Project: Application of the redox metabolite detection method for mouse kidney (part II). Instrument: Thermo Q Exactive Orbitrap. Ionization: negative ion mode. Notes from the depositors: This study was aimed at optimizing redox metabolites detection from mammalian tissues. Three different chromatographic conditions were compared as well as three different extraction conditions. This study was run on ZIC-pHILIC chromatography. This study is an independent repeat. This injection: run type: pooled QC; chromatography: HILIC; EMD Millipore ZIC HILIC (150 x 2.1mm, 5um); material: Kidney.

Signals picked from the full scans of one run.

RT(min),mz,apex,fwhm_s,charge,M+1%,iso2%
8.71,384.989,5.0e4,13,-,-,-
8.71,273.092,4.8e4,4,-,-,-
8.71,376.046,4.7e4,4,-,-,-
8.71,74.025,4.7e4,21,-,-,-
8.71,303.125,4.6e4,9,-,-,-
8.73,686.104,9.7e4,12,-,-,-
8.74,353.054,5.4e5,13,1,9,-
8.74,161.046,4.0e5,31,-,-,-
8.74,353.073,3.8e5,16,-,-,-
8.74,143.035,3.7e5,25,-,-,-
8.74,394.965,3.1e5,3,1,10,-
8.74,112.988,3.1e5,36,-,-,-
8.74,366.110,2.6e5,10,-,-,-
8.74,357.068,2.0e5,11,-,-,-
8.74,361.008,1.6e5,12,1,13,-
8.74,353.090,1.3e5,9,-,-,-
8.74,318.131,1.3e5,11,1,21,-
8.74,245.013,1.1e5,12,-,-,-
8.74,232.925,1.0e5,4,-,-,-
8.74,176.044,9.8e4,15,-,-,-
8.74,282.034,8.6e4,13,-,-,-
8.74,346.090,8.4e4,6,-,-,-
8.74,107.934,8.4e4,15,-,-,-
8.74,610.611,8.3e4,7,-,-,-
8.74,297.153,7.8e4,6,-,-,-
8.74,269.014,7.0e4,4,-,-,-
8.74,163.062,6.5e4,6,-,-,-
8.74,123.061,6.1e4,9,-,-,-
8.74,114.028,5.8e4,13,-,-,-
8.74,417.189,5.4e4,4,-,-,-
8.74,194.082,4.6e4,7,-,-,-
8.74,310.724,4.6e4,4,-,-,-
8.74,369.029,4.5e4,4,-,-,-
8.76,371.084,4.7e5,14,-,-,-
8.76,153.017,1.6e5,16,-,-,-
8.76,334.126,1.4e5,9,-,-,-
8.76,286.919,1.1e5,25,-,-,-
8.76,458.902,1.1e5,9,-,-,-
8.76,125.900,9.3e4,16,-,-,-
8.76,333.077,9.1e4,11,-,-,-
8.76,332.057,8.1e4,10,-,-,-
8.76,397.018,7.5e4,10,-,-,-
8.76,406.736,7.3e4,6,3,65,-
8.76,125.024,7.2e4,22,-,-,-
8.76,234.158,5.9e4,4,-,-,-
8.76,381.032,4.6e4,10,-,-,-
8.79,93.035,1.7e5,191,-,-,-
8.79,379.069,1.5e5,13,1,27,-
8.79,163.074,1.4e5,12,-,-,-
8.79,273.007,4.5e4,9,-,-,-
8.81,372.087,7.2e4,9,-,-,-
8.81,331.555,3.6e5,12,-,-,-
8.81,341.073,3.1e5,7,-,-,-
8.81,362.078,2.7e5,6,-,-,-
8.81,152.044,1.5e5,10,-,-,-
8.81,105.936,1.3e5,24,-,-,-
8.81,321.047,1.2e5,9,-,-,-
8.81,384.051,1.2e5,15,-,-,-
8.81,238.020,1.0e5,9,-,-,-
8.81,401.058,9.4e4,19,-,-,-
8.81,353.993,8.9e4,10,-,-,-
8.81,334.076,8.9e4,4,-,-,-
8.81,144.111,8.8e4,54,-,-,-
8.81,297.153,7.1e4,4,-,-,-
8.81,296.025,6.6e4,4,-,-,-
8.81,471.066,5.9e4,6,-,-,-
8.81,460.901,5.0e4,12,-,-,-
8.81,280.207,4.8e4,4,-,-,-
8.81,694.133,4.7e4,4,-,-,-
8.81,229.959,4.6e4,4,-,-,-
8.81,223.076,4.5e4,6,-,-,-
8.81,529.086,4.5e4,7,-,-,-
8.83,227.993,1.6e5,16,-,-,-
8.83,395.021,8.4e4,7,-,-,-
8.84,328.077,2.1e5,6,-,-,-
8.84,304.061,1.6e5,13,-,-,-
8.84,372.031,1.1e5,6,-,-,-
8.84,382.063,9.7e4,4,-,-,-
8.84,234.008,9.2e4,6,-,-,-
8.84,239.060,7.3e4,4,-,-,-
8.84,388.169,6.8e4,4,-,-,-
8.84,319.048,5.5e4,10,-,-,-
8.84,220.147,5.5e4,4,-,-,-
8.84,277.059,5.5e4,4,-,-,-
8.84,263.071,5.4e4,4,-,-,-
8.84,236.174,4.7e4,6,-,-,-
8.86,177.092,2.8e5,186,-,-,-
8.86,174.962,2.2e5,6,-,-,-
8.86,310.126,1.9e5,12,-,-,-
8.86,83.014,1.8e5,16,-,-,-
8.86,349.059,1.1e5,7,-,-,-
8.86,340.061,1.1e5,3,-,-,-
8.86,276.993,1.0e5,4,-,-,-
8.86,241.145,1.0e5,4,-,-,-
8.86,226.964,9.9e4,4,-,-,-
8.86,357.027,9.5e4,4,-,-,-
8.86,571.054,9.5e4,4,-,-,-
8.86,342.076,7.2e4,3,-,-,-
8.89,272.089,4.1e5,34,-,-,-
8.89,130.051,3.4e5,13,-,-,-
